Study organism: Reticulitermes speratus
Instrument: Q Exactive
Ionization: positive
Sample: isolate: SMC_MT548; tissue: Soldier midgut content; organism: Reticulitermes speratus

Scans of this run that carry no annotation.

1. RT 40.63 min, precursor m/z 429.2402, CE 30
{"mz": [55.3660, 58.1126, 59.9238, 68.4392, 91.5900, 91.5946, 143.6054, 327.0784, 350.6476], "intensity": [43, 40, 37, 38, 43, 81, 42, 100, 50]}

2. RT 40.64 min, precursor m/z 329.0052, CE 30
{"mz": [80.9488, 90.9774, 98.9848, 112.8964, 124.9226, 159.0420, 174.9933, 176.9887, 184.9697, 227.0164, 324.1289, 324.1714], "intensity": [2, 3, 100, 2, 3, 15, 11, 3, 16, 7, 3, 2]}

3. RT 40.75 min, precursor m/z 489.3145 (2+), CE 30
{"mz": [73.0292, 80.0552, 87.0447, 88.1938, 89.0606, 91.5898, 91.5956, 102.0680, 107.0708, 124.0808, 133.0863, 149.1174, 177.1127, 194.5935, 195.1193, 327.2508, 384.5381, 900.5383], "intensity": [11, 10, 25, 5, 100, 9, 16, 12, 8, 10, 98, 17, 30, 7, 7, 10, 7, 8]}

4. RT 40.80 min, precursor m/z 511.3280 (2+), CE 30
{"mz": [77.2420, 89.0603, 91.5931, 102.0681, 133.0863, 139.9151, 162.7639, 177.1114, 204.7128, 401.6073, 630.8144, 806.9819], "intensity": [11, 100, 56, 13, 100, 17, 12, 25, 14, 15, 13, 18]}

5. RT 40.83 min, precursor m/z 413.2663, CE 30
{"mz": [82.0762, 83.0547, 83.0597, 144.0653, 160.8165, 186.9354, 226.9676, 251.0031, 269.0142, 311.0616, 413.2679], "intensity": [10, 9, 9, 9, 12, 14, 22, 57, 100, 61, 23]}

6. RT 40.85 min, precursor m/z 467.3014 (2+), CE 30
{"mz": [67.1656, 69.0708, 69.2856, 73.0290, 73.7735, 77.9427, 80.0552, 87.0446, 89.0605, 91.5926, 102.0681, 107.0707, 124.0817, 125.4281, 132.0866, 133.0863, 134.0903, 138.2497, 146.0933, 149.1179, 155.0992, 169.1484, 177.1122, 199.1265, 203.1276, 221.1396, 252.2014, 265.1637, 276.5304, 283.1770, 309.7558, 379.4672, 472.3144, 474.9929, 548.6682, 574.6377], "intensity": [4, 5, 4, 8, 4, 4, 10, 15, 100, 10, 12, 8, 8, 4, 4, 77, 5, 4, 6, 12, 7, 4, 27, 5, 4, 5, 5, 4, 4, 7, 4, 5, 4, 5, 5, 5]}

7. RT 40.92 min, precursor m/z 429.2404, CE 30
{"mz": [54.3403, 54.3629, 54.5729, 67.2060, 71.1691, 88.9912, 91.5934, 98.8683, 119.6261, 125.4045, 134.9142], "intensity": [42, 44, 40, 44, 40, 49, 100, 42, 46, 48, 47]}

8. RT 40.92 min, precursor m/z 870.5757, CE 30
{"mz": [67.0771, 127.9207, 168.8107, 412.6735, 755.8086, 870.5753], "intensity": [9, 11, 11, 12, 13, 100]}

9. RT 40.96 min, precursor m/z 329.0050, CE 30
{"mz": [90.9775, 98.9848, 112.8956, 114.8928, 159.0420, 174.9936, 176.9894, 184.9696, 216.0350, 227.0164], "intensity": [3, 100, 3, 4, 16, 10, 4, 22, 2, 11]}

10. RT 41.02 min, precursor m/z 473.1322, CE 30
{"mz": [336.7697, 413.2628, 438.7854, 473.1293], "intensity": [80, 93, 85, 100]}

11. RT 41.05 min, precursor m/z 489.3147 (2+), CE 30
{"mz": [73.0290, 77.1941, 80.0556, 85.5261, 87.0105, 87.0446, 88.3313, 89.0605, 90.0638, 91.5948, 95.0066, 102.0681, 107.5086, 126.2781, 133.0864, 149.1176, 155.0994, 164.1048, 167.4685, 177.1124, 441.4413, 544.0587, 574.4930], "intensity": [7, 5, 10, 5, 4, 13, 5, 100, 5, 13, 4, 9, 4, 5, 86, 10, 6, 6, 5, 21, 5, 5, 5]}

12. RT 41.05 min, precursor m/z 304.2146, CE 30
{"mz": [69.0707, 111.1174, 112.1206, 199.1696], "intensity": [29, 100, 8, 7]}

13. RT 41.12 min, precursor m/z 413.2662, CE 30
{"mz": [74.0369, 89.9683, 104.8699, 192.8073, 208.9578, 226.9680, 251.0043, 268.0027, 269.0143, 301.1419, 311.0623, 343.1540, 413.2644], "intensity": [10, 12, 13, 14, 16, 20, 80, 12, 100, 15, 69, 14, 29]}

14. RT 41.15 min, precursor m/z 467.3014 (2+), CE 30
{"mz": [73.0294, 73.0658, 78.6314, 80.0552, 87.0447, 89.0605, 91.5942, 102.0681, 107.0705, 120.6984, 124.0809, 133.0864, 134.0897, 149.1178, 155.0995, 177.1123, 199.1253, 200.1420, 283.1735, 338.2263, 352.8999, 497.7160, 715.9277], "intensity": [11, 6, 5, 8, 19, 100, 10, 11, 10, 4, 9, 94, 6, 12, 14, 36, 7, 5, 10, 6, 5, 5, 6]}

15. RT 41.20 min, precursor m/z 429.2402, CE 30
{"mz": [91.9886, 119.1212, 308.1936, 327.0790, 371.0276], "intensity": [51, 47, 51, 100, 51]}

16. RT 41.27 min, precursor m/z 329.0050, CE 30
{"mz": [98.9848, 159.0417, 174.9925, 176.9894, 184.9697, 227.0169], "intensity": [100, 13, 9, 5, 16, 7]}

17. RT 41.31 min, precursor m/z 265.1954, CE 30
{"mz": [56.0113, 59.0502, 78.9979, 84.9605, 87.0446, 90.9268, 90.9773, 97.0083, 101.0605, 102.9709, 112.8965, 115.0762, 120.9812, 127.0731, 139.0552, 139.0727, 145.0174, 149.0236, 163.0282, 164.0320, 181.0392, 181.1017, 205.0751, 206.0780, 223.0852, 235.2201], "intensity": [2, 13, 9, 100, 10, 3, 3, 65, 4, 17, 12, 3, 7, 29, 33, 34, 30, 14, 73, 4, 11, 20, 35, 4, 5, 3]}

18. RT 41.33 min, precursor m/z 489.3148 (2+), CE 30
{"mz": [68.4115, 73.0290, 80.0553, 85.0767, 87.0448, 89.0605, 91.5934, 96.1094, 102.0681, 115.0751, 119.3609, 124.0813, 133.0862, 134.0894, 149.1176, 159.1413, 177.1124, 203.3698, 220.6584, 327.2557, 335.8473, 881.5469], "intensity": [6, 7, 10, 6, 16, 100, 23, 7, 19, 7, 7, 7, 90, 7, 10, 7, 31, 6, 7, 10, 7, 9]}

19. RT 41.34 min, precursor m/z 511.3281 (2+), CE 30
{"mz": [71.4466, 87.0446, 89.0607, 91.5909, 94.0744, 133.0864, 137.0939, 146.0883, 149.1173, 155.0989, 177.1129, 216.9812, 218.0831, 300.7269, 428.8419, 515.8066, 670.8691, 782.9819], "intensity": [8, 12, 100, 29, 10, 84, 10, 9, 12, 12, 29, 10, 9, 12, 10, 13, 11, 11]}

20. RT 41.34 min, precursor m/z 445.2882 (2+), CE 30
{"mz": [63.6676, 64.2179, 73.0290, 73.0655, 73.8080, 80.0555, 85.6485, 87.0450, 89.0606, 91.5945, 102.0682, 133.0863, 139.1119, 145.2635, 149.1175, 177.1126, 190.9693, 192.2633, 203.1282, 204.1318, 290.8747, 359.0294, 505.2162, 712.3726, 784.1638, 786.6497, 873.7068], "intensity": [4, 5, 9, 6, 4, 7, 6, 11, 100, 10, 7, 82, 12, 5, 10, 29, 6, 5, 41, 6, 6, 8, 6, 7, 6, 6, 7]}

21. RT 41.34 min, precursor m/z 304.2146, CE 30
{"mz": [69.0706, 111.1174, 112.1207, 199.1695], "intensity": [29, 100, 8, 7]}

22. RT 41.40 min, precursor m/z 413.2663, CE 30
{"mz": [63.9973, 64.9711, 97.0750, 106.9937, 208.1631, 208.9566, 210.9708, 214.9497, 226.9677, 251.0035, 269.0142, 311.0604, 413.2698], "intensity": [12, 11, 15, 15, 18, 24, 17, 14, 23, 91, 100, 87, 20]}

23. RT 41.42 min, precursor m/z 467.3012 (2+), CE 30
{"mz": [68.6001, 73.0290, 79.8452, 80.0554, 87.0450, 89.0605, 90.0635, 91.5909, 94.3021, 94.6887, 102.0680, 107.0710, 112.8966, 124.0809, 133.0862, 134.0893, 149.1175, 164.1048, 174.1857, 177.1122, 199.1259, 207.1421, 210.0251, 221.1403, 240.5703, 326.7793, 354.3373, 437.3891, 567.5116, 572.3854, 684.4110], "intensity": [3, 5, 3, 9, 21, 100, 5, 4, 4, 3, 3, 10, 3, 10, 79, 5, 13, 5, 3, 27, 5, 3, 4, 7, 3, 4, 3, 3, 4, 4, 4]}

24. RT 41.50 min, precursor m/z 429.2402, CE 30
{"mz": [56.9252, 63.9055, 186.9436, 202.0181, 225.2603, 237.7752, 277.1736, 327.0777], "intensity": [54, 55, 61, 58, 65, 64, 63, 100]}

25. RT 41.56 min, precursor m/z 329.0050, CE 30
{"mz": [90.9775, 98.9847, 114.8939, 159.0420, 160.9181, 174.9924, 176.9901, 184.9693, 227.0162], "intensity": [2, 100, 2, 13, 3, 10, 4, 22, 9]}

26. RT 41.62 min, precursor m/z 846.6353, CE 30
{"mz": [120.9668, 164.0092, 177.1321, 229.1153, 236.2350, 305.8832, 378.8878, 647.8458], "intensity": [100, 74, 50, 43, 49, 44, 47, 50]}

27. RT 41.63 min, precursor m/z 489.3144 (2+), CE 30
{"mz": [68.6157, 73.0292, 80.0552, 87.0450, 89.0605, 91.5943, 101.6690, 102.0683, 124.0816, 133.0863, 134.0895, 149.1177, 155.0989, 157.4623, 172.4663, 177.1123, 188.1365, 218.8029, 221.1385, 371.6742, 840.6706, 901.9545], "intensity": [5, 11, 13, 12, 100, 31, 5, 10, 13, 98, 9, 15, 6, 5, 6, 37, 5, 5, 8, 7, 6, 6]}

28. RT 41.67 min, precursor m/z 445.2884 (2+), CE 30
{"mz": [69.0706, 71.0866, 73.0289, 80.0553, 84.6773, 87.0449, 89.0606, 91.0584, 91.5932, 102.0685, 107.0714, 111.0732, 124.0809, 126.8170, 131.2755, 131.4602, 131.7186, 133.0865, 136.9426, 149.1175, 177.1117, 203.1279, 204.1316, 304.8358, 712.5052], "intensity": [9, 8, 9, 11, 6, 11, 100, 8, 26, 14, 7, 7, 15, 7, 6, 8, 6, 83, 7, 15, 35, 63, 8, 7, 8]}

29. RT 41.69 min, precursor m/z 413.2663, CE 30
{"mz": [72.0594, 202.9466, 226.9679, 251.0034, 269.0143, 277.2510, 301.1421, 311.0611, 413.2671], "intensity": [11, 11, 20, 78, 100, 12, 14, 63, 26]}

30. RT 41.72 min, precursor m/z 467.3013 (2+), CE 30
{"mz": [73.0292, 74.5971, 75.9150, 79.7273, 80.0560, 87.0449, 89.0606, 90.4225, 91.5907, 91.5955, 97.4586, 102.0683, 107.0711, 131.0710, 133.0863, 134.0895, 149.1179, 177.1124, 183.3214, 221.1396, 225.1165, 327.1997, 348.7682, 622.6415, 644.7441, 772.7014], "intensity": [14, 4, 5, 4, 5, 11, 100, 5, 5, 8, 5, 12, 10, 9, 85, 5, 13, 32, 4, 7, 5, 7, 5, 6, 7, 6]}

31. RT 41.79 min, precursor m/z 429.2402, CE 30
{"mz": [56.0519, 113.1412, 118.1055, 154.0142, 327.0773], "intensity": [45, 61, 60, 70, 100]}

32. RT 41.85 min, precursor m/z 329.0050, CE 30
{"mz": [98.9848, 159.0422, 174.9924, 176.9898, 184.9697, 227.0169, 317.7611], "intensity": [100, 14, 8, 6, 18, 9, 2]}

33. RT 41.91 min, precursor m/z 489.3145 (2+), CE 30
{"mz": [68.2806, 73.0290, 80.0553, 87.0447, 89.0606, 90.0640, 90.6915, 91.5903, 91.5966, 102.0687, 105.4839, 107.0709, 113.3335, 117.2102, 123.6798, 133.0864, 144.5521, 146.0938, 149.1179, 150.1227, 154.0274, 155.0999, 160.9125, 176.1237, 177.1127, 221.1388, 327.2544, 378.0949, 416.1384, 584.8331], "intensity": [6, 8, 9, 18, 100, 7, 6, 20, 14, 14, 6, 11, 7, 6, 7, 80, 7, 8, 7, 8, 8, 9, 6, 9, 29, 10, 12, 8, 7, 7]}

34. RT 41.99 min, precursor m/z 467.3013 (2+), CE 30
{"mz": [73.0291, 78.0345, 80.0551, 87.0447, 89.0604, 91.5918, 96.0509, 98.6221, 99.4538, 102.0682, 107.0713, 117.3292, 124.0810, 133.0862, 134.0891, 140.0788, 142.3412, 149.1176, 155.0996, 177.1121, 199.1255, 253.0254, 298.1690, 352.6552, 503.3220, 503.4174, 726.2480], "intensity": [10, 4, 8, 15, 100, 13, 5, 4, 4, 9, 6, 5, 10, 77, 5, 4, 4, 13, 7, 27, 5, 5, 4, 4, 5, 4, 6]}

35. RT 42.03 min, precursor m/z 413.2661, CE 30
{"mz": [56.8976, 57.9328, 61.8961, 84.1033, 210.9728, 226.9677, 246.1716, 251.0034, 269.0135, 311.0616, 413.2658], "intensity": [11, 10, 10, 12, 15, 23, 12, 80, 100, 74, 17]}

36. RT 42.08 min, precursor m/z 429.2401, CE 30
{"mz": [71.8817, 94.9198, 222.2621, 327.0767, 328.0834], "intensity": [51, 62, 61, 100, 65]}

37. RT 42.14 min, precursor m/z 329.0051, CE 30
{"mz": [98.9847, 116.9953, 159.0420, 173.8690, 174.9930, 176.9896, 184.9698, 227.0172, 317.9844], "intensity": [100, 3, 16, 2, 7, 5, 18, 8, 3]}

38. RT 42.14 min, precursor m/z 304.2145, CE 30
{"mz": [69.0706, 111.1174, 112.1206, 199.1695], "intensity": [28, 100, 8, 7]}

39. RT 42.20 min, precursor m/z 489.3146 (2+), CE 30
{"mz": [68.6137, 68.7210, 71.5428, 73.0294, 81.8757, 87.0448, 89.0605, 91.5938, 102.0678, 111.0736, 111.2202, 122.9244, 133.0862, 149.1176, 159.4824, 177.1122, 303.5976, 339.1527, 348.8631, 356.2221, 537.7374, 586.2786, 681.0101, 849.2055, 922.7777], "intensity": [6, 6, 6, 9, 7, 13, 100, 28, 16, 7, 6, 6, 91, 10, 7, 36, 7, 9, 8, 7, 7, 8, 8, 8, 8]}

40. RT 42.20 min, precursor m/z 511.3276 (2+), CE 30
{"mz": [73.0290, 87.0448, 89.0603, 90.3704, 91.5948, 128.3153, 133.0864, 149.1169, 177.1128, 192.5175, 221.1391, 304.0212, 395.1867, 491.1759, 492.9246, 575.2722], "intensity": [16, 18, 100, 13, 53, 15, 85, 15, 28, 16, 17, 16, 15, 17, 15, 16]}
